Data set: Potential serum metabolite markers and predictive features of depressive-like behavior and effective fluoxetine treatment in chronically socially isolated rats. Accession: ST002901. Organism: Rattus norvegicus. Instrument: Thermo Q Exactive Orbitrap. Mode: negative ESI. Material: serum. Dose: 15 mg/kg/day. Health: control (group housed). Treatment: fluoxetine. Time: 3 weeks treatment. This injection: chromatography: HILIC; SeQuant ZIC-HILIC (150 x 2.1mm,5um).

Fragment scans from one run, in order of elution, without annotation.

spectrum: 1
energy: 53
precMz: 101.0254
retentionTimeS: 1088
mz: [52.9875, 59.0137, 73.0298, 101.0253]
rel_int: [5254, 7539, 10000, 9521]

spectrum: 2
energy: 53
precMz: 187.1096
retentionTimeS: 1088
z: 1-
mz: [83.0804, 120.8687, 167.9565, 187.1096]
rel_int: [2385, 2280, 2328, 10000]

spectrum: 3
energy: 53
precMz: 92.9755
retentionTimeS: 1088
mz: [66.6536]
rel_int: [10000]

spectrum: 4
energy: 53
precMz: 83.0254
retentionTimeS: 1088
mz: [50.3556, 51.5230, 83.0255]
rel_int: [2181, 1783, 10000]

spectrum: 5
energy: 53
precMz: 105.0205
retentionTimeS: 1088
mz: [52.9048, 55.0804, 56.4810, 59.9145, 60.6685, 61.6232, 66.6108, 70.5546, 77.4211]
rel_int: [10000, 7319, 7466, 9492, 8149, 7993, 7939, 8589, 9629]

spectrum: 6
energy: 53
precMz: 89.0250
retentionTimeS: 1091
mz: [71.0140, 87.0094, 89.0251]
rel_int: [308, 165, 10000]

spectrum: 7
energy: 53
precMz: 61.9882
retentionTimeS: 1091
mz: [61.9883]
rel_int: [10000]

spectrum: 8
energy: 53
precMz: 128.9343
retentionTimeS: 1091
mz: [56.0807, 74.0235, 84.9435, 90.0740, 101.0920]
rel_int: [2603, 3335, 10000, 3279, 2515]

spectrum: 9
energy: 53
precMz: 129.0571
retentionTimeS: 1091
mz: [58.4616, 61.0824, 71.6665, 84.9437, 88.5332]
rel_int: [2727, 2639, 2473, 10000, 2881]

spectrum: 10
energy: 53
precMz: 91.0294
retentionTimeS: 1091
mz: [83.3886, 91.0301]
rel_int: [5698, 10000]

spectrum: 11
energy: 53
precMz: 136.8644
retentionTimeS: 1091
mz: [56.0678, 60.0191, 93.0355, 105.1394, 136.8639]
rel_int: [2288, 2007, 10000, 2649, 9102]

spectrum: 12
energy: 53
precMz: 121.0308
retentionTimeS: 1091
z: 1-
mz: [51.2871, 54.5944, 67.6954, 69.8369, 77.0241, 102.6245, 121.0310]
rel_int: [952, 853, 1282, 1017, 1179, 1165, 10000]

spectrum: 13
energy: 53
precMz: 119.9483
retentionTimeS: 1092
mz: [54.6037, 61.9882, 64.8211, 75.1312, 79.4008]
rel_int: [1077, 10000, 1099, 1152, 1223]

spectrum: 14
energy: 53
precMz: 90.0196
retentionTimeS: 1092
mz: [50.2713, 58.3728, 67.4547, 68.5286, 74.6574]
rel_int: [10000, 7807, 8710, 7876, 9096]

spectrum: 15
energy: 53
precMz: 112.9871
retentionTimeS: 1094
mz: [68.9958, 97.1174]
rel_int: [10000, 403]

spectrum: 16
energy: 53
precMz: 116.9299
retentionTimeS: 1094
mz: [59.0447, 99.9268, 116.9300]
rel_int: [2167, 10000, 7300]

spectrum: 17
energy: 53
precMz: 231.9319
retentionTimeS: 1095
mz: [60.3167, 61.1707, 116.2036, 149.6698]
rel_int: [9189, 8271, 9771, 10000]

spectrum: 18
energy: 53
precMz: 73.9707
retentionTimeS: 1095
mz: [61.3587, 65.0645]
rel_int: [8687, 10000]

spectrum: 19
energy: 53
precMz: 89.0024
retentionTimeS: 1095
mz: [71.0139, 87.0093]
rel_int: [10000, 5397]

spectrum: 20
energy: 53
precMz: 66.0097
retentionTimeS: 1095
mz: [50.7566, 50.9154, 56.2786, 58.2006, 66.0098]
rel_int: [728, 792, 800, 857, 10000]

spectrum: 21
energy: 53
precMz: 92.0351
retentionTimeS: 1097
mz: [62.1901, 62.8358, 80.8061, 83.7756, 84.6810, 92.0352]
rel_int: [329, 301, 360, 328, 308, 10000]

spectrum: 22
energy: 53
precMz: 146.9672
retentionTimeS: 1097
mz: [61.9883, 102.9496]
rel_int: [10000, 470]

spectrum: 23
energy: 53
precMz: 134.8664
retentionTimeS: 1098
mz: [51.3036, 53.6772, 54.5867, 57.6636, 89.0251, 122.1617, 134.8666]
rel_int: [316, 315, 315, 378, 420, 438, 10000]

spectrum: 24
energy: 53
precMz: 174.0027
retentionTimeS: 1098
mz: [61.9882, 62.3741, 81.8248, 91.9753, 135.1630, 159.2874]
rel_int: [10000, 406, 419, 468, 482, 452]

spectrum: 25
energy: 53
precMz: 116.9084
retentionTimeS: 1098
mz: [71.0505, 73.0297, 91.9749, 99.9268]
rel_int: [3660, 2991, 2258, 10000]

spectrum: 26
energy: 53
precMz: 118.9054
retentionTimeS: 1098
mz: [64.2456, 66.3650, 73.6656, 77.8856, 78.7747, 82.5696, 115.5355]
rel_int: [6963, 7114, 7129, 10000, 9175, 7393, 7974]

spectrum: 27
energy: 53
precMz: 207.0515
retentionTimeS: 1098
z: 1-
mz: [79.1760, 84.9392, 87.7463, 104.2379, 110.7444, 168.7333]
rel_int: [10000, 8828, 9526, 8198, 8564, 8921]

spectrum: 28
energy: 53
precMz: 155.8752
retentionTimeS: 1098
mz: [57.9755, 58.9111, 142.9689, 155.8748]
rel_int: [10000, 922, 868, 2045]

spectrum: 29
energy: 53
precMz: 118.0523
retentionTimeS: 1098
mz: [51.8151, 56.3637, 56.4384, 58.9971, 69.0145, 72.6625, 74.0250, 76.6203]
rel_int: [6938, 7935, 7163, 7852, 9351, 8857, 9326, 10000]

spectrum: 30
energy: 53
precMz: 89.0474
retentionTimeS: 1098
mz: [71.0139, 87.0094]
rel_int: [10000, 5608]

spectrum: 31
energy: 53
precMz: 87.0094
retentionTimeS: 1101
mz: [50.3518, 51.3925, 52.4078, 72.2411, 75.8578, 87.0095]
rel_int: [2732, 2279, 2263, 2986, 2710, 10000]

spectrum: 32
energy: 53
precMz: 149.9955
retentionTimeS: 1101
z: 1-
mz: [51.9917, 72.7524, 85.1442, 101.3953, 118.2477, 144.9917, 145.5340]
rel_int: [8042, 9277, 8750, 9111, 8721, 9604, 10000]

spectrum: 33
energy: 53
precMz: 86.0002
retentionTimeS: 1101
mz: [65.1131, 78.5188, 81.0474, 86.0001]
rel_int: [4885, 4675, 5479, 10000]

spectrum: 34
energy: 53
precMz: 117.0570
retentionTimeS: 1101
mz: [72.9050, 72.9393, 73.0826, 99.9268]
rel_int: [4556, 4104, 4797, 10000]

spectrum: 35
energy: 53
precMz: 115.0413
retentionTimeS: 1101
mz: [66.9680, 76.4756, 108.5544]
rel_int: [8789, 9312, 10000]

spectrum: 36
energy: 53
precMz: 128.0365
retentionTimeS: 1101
mz: [68.8917, 78.0866, 88.0385, 128.0368]
rel_int: [3586, 3279, 2676, 10000]

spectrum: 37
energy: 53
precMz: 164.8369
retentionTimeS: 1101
mz: [71.5359, 88.1334, 93.5663, 93.5837, 94.7566, 100.1069, 120.6849, 160.3276]
rel_int: [9526, 7607, 8989, 7793, 7925, 8491, 8247, 10000]

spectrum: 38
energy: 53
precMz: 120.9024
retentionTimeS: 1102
mz: [57.0687, 72.0461, 78.8915]
rel_int: [10000, 9214, 8911]

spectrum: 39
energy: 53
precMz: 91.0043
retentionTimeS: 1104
mz: [57.8247, 60.5421, 60.6505, 60.7726, 60.9169, 65.1018, 65.1519, 70.9678, 82.2471]
rel_int: [8272, 8439, 8060, 8573, 8969, 8411, 9571, 9844, 10000]

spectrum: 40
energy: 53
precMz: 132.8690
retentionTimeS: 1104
mz: [73.1774, 95.7669, 95.8293, 108.5394, 132.8692]
rel_int: [621, 646, 666, 692, 10000]

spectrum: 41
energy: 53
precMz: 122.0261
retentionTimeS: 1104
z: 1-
mz: [51.9637, 61.9883, 66.0349, 94.0307, 116.0001, 122.0261]
rel_int: [3425, 9136, 4045, 10000, 4336, 7695]

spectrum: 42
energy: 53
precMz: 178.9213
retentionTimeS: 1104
mz: [52.9520, 60.5593, 85.3557, 106.9366, 122.8967, 143.4482, 150.2596, 171.7418]
rel_int: [8667, 8403, 9604, 9751, 9873, 8701, 8794, 10000]

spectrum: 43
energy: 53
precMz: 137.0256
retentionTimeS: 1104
mz: [50.7326, 52.5198, 52.8274, 56.2518, 59.3290, 65.4431, 66.5835, 86.4885, 91.2887, 93.0353, 99.3386, 137.0269]
rel_int: [1596, 1595, 1682, 1799, 1836, 1954, 2097, 1935, 1921, 10000, 2086, 2587]

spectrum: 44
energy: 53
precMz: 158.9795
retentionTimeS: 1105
mz: [53.4771, 58.7951, 83.6753, 96.0174, 96.1965, 102.9898, 129.1311, 134.7808, 148.3093]
rel_int: [3792, 4763, 4453, 4404, 5273, 10000, 5278, 5610, 5947]

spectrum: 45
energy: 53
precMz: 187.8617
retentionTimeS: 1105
mz: [59.2182, 70.7603, 74.1824, 81.2060, 99.7900, 131.8975, 153.4799]
rel_int: [6992, 7178, 7598, 9712, 8716, 10000, 9390]

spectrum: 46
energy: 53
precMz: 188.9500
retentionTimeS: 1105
mz: [53.5424, 87.1645, 92.0230, 144.9606]
rel_int: [3442, 3809, 4475, 10000]

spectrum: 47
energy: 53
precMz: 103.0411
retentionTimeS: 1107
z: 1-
mz: [57.0345, 59.0137, 59.0819, 73.0297, 103.0413]
rel_int: [2988, 10000, 2100, 4219, 6689]

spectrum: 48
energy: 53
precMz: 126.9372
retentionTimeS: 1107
mz: [56.5040, 82.0780, 82.9466, 122.4146]
rel_int: [1582, 2130, 10000, 1812]

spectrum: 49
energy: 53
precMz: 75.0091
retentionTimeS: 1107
mz: [60.4698, 75.0090]
rel_int: [621, 10000]

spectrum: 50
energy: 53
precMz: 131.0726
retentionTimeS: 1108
mz: [79.0813, 85.0664, 86.9363, 131.0724]
rel_int: [4734, 10000, 4954, 5630]

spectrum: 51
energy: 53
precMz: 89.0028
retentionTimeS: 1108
mz: [71.0140, 87.0095]
rel_int: [10000, 6949]

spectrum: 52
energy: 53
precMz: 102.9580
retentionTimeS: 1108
mz: [57.0344, 59.0137, 73.0297]
rel_int: [4287, 10000, 3369]

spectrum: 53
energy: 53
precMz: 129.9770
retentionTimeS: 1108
mz: [61.9881, 69.1172, 73.6261, 75.3365, 97.7529]
rel_int: [10000, 3640, 3628, 3696, 3833]

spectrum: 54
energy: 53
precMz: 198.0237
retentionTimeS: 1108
mz: [56.3146, 57.6739, 61.9882, 63.9622, 66.2279, 68.9958, 176.3664]
rel_int: [8330, 6646, 10000, 8213, 7236, 9077, 8799]

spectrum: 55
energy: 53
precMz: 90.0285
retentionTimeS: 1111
mz: [51.5680, 64.6449, 72.0175, 78.2569, 80.8423, 90.0285]
rel_int: [409, 471, 536, 481, 543, 10000]

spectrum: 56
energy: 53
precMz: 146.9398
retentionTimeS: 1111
mz: [61.9883, 89.0252, 102.9502]
rel_int: [10000, 441, 502]

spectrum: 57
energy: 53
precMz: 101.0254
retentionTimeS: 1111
mz: [50.8280, 63.2269, 69.9208, 91.9733, 96.5765, 101.0257]
rel_int: [5059, 6821, 7266, 10000, 7129, 8135]

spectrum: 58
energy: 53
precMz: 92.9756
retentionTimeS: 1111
mz: [57.3968, 69.9251, 72.5484, 90.9127]
rel_int: [7686, 10000, 9795, 7896]

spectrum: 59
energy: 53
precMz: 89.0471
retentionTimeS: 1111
mz: [71.0139, 87.0095]
rel_int: [10000, 6106]

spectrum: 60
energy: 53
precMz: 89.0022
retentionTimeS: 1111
mz: [71.0139, 87.0095]
rel_int: [10000, 6278]

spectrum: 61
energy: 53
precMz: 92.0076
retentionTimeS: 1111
mz: [61.7056, 67.6235]
rel_int: [9622, 10000]

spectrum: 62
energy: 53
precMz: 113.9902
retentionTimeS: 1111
mz: [51.4108, 52.3380, 63.9110, 64.2893, 65.5773]
rel_int: [6782, 6387, 10000, 7593, 7158]

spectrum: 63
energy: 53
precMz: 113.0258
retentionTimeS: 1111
mz: [68.9958]
rel_int: [10000]

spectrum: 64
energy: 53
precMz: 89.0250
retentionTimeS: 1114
mz: [71.0140, 87.0095, 89.0252]
rel_int: [262, 164, 10000]

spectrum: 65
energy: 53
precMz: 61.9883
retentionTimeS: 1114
mz: [61.9884]
rel_int: [10000]

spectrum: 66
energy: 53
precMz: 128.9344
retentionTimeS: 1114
mz: [52.5267, 52.7251, 58.2806, 74.7360, 84.9439, 91.9752]
rel_int: [3765, 3796, 4465, 4902, 10000, 5103]

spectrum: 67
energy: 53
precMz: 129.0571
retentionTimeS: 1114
mz: [78.9203, 84.9438, 96.0458, 116.9092]
rel_int: [3196, 10000, 3257, 3259]

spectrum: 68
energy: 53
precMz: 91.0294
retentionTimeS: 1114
mz: [81.0498, 91.0295]
rel_int: [2061, 10000]

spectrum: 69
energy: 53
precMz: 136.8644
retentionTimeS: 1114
mz: [52.6848, 55.5900, 62.8618, 67.7368, 72.6566, 93.0354, 136.8642]
rel_int: [1135, 1105, 1187, 1375, 1252, 6953, 10000]

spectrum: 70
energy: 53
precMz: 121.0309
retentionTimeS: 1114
mz: [51.3677, 52.6236, 59.3988, 73.9562, 75.8868, 78.3195, 84.5390, 91.5721, 98.7447, 121.0309]
rel_int: [790, 703, 826, 923, 942, 942, 942, 901, 1099, 10000]

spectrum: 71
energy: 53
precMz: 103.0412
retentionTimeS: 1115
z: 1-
mz: [56.7121, 58.3065, 59.0135, 59.5725, 72.7853, 74.8394, 99.5945]
rel_int: [8496, 8555, 10000, 8247, 8789, 9590, 8931]

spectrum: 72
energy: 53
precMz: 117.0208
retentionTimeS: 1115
mz: [71.0503, 73.0297, 99.9268]
rel_int: [7109, 5186, 10000]

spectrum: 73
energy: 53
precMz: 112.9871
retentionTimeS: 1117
mz: [68.9958, 112.9870]
rel_int: [10000, 764]

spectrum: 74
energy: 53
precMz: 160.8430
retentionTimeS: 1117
mz: [56.1429, 62.1680, 73.0297, 74.4678, 100.5754, 100.6423, 104.9068, 115.7174, 160.8433]
rel_int: [1780, 1735, 2277, 1738, 1666, 1582, 2085, 1744, 10000]

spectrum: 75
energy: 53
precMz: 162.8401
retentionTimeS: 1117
mz: [52.9591, 80.5991, 88.3897, 162.8402]
rel_int: [2294, 1963, 2142, 10000]

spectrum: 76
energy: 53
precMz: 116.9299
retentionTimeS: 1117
mz: [51.0743, 73.0298, 99.9268, 116.9301]
rel_int: [1907, 3677, 6992, 10000]

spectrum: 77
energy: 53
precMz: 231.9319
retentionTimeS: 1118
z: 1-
mz: [60.2541, 80.6265, 81.9762, 99.0576, 150.3566, 165.2541, 174.0781, 187.6564]
rel_int: [6929, 6782, 7378, 8398, 9287, 7402, 8081, 10000]

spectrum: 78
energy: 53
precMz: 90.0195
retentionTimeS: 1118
mz: [69.5915]
rel_int: [10000]

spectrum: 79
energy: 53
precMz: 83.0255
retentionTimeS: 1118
mz: [51.9304, 51.9426, 53.0212, 57.8946, 60.0432, 62.9189, 62.9940, 68.9859, 70.9818, 83.0257]
rel_int: [2340, 2791, 2169, 2418, 2725, 2433, 3154, 2961, 3379, 10000]

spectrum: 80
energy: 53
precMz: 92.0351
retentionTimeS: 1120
mz: [56.9246, 92.0353]
rel_int: [317, 10000]

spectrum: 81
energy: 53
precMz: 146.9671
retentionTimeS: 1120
mz: [61.9883, 89.0253]
rel_int: [10000, 526]

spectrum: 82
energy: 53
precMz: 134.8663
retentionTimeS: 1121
mz: [75.0090, 89.0251, 98.8978, 134.8667]
rel_int: [494, 762, 526, 10000]

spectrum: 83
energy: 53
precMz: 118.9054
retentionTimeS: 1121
mz: [51.1431, 55.3064, 55.9182, 62.2218, 67.2788, 73.6710, 78.3641, 82.6615, 83.5745, 84.4568, 88.9427, 101.6358]
rel_int: [8364, 7080, 8086, 8208, 7642, 9434, 8521, 9683, 9160, 9072, 10000, 9458]

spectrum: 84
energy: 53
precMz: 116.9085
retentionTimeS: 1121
mz: [73.0298, 88.8747, 99.9269]
rel_int: [4067, 2075, 10000]

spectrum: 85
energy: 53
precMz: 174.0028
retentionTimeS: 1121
mz: [52.9717, 61.9883, 91.9772, 148.9905]
rel_int: [456, 10000, 500, 496]

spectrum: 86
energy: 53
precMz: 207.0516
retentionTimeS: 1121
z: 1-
mz: [52.7836, 56.6488, 57.9186, 59.0894, 63.5321, 66.0419, 66.5540, 79.2741, 81.3503, 166.5675, 176.7133]
rel_int: [6982, 8560, 8159, 8560, 8027, 8501, 7871, 8501, 9375, 9375, 10000]

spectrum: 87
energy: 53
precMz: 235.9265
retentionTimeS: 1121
mz: [50.1593, 51.2641, 53.9808, 54.2513, 60.4583, 117.0841, 129.2192, 133.7331, 181.3964]
rel_int: [6816, 6328, 7827, 8037, 7432, 10000, 9224, 9141, 9541]

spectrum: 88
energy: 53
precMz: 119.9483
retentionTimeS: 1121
mz: [51.0958, 54.5387, 61.9884, 92.2606, 96.6244]
rel_int: [1354, 1396, 10000, 1976, 1542]

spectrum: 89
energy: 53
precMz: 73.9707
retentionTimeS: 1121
mz: [52.4613, 55.0250, 60.1597, 61.9540, 63.4927]
rel_int: [8491, 9072, 8223, 10000, 8745]

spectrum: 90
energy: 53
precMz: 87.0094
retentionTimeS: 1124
mz: [62.0355, 68.9857, 87.0093]
rel_int: [2014, 2346, 10000]

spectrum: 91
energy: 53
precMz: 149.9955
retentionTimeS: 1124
mz: [51.9286, 53.7526, 71.8073, 74.3164, 82.4451, 124.4918]
rel_int: [8784, 6343, 8311, 7729, 8364, 10000]
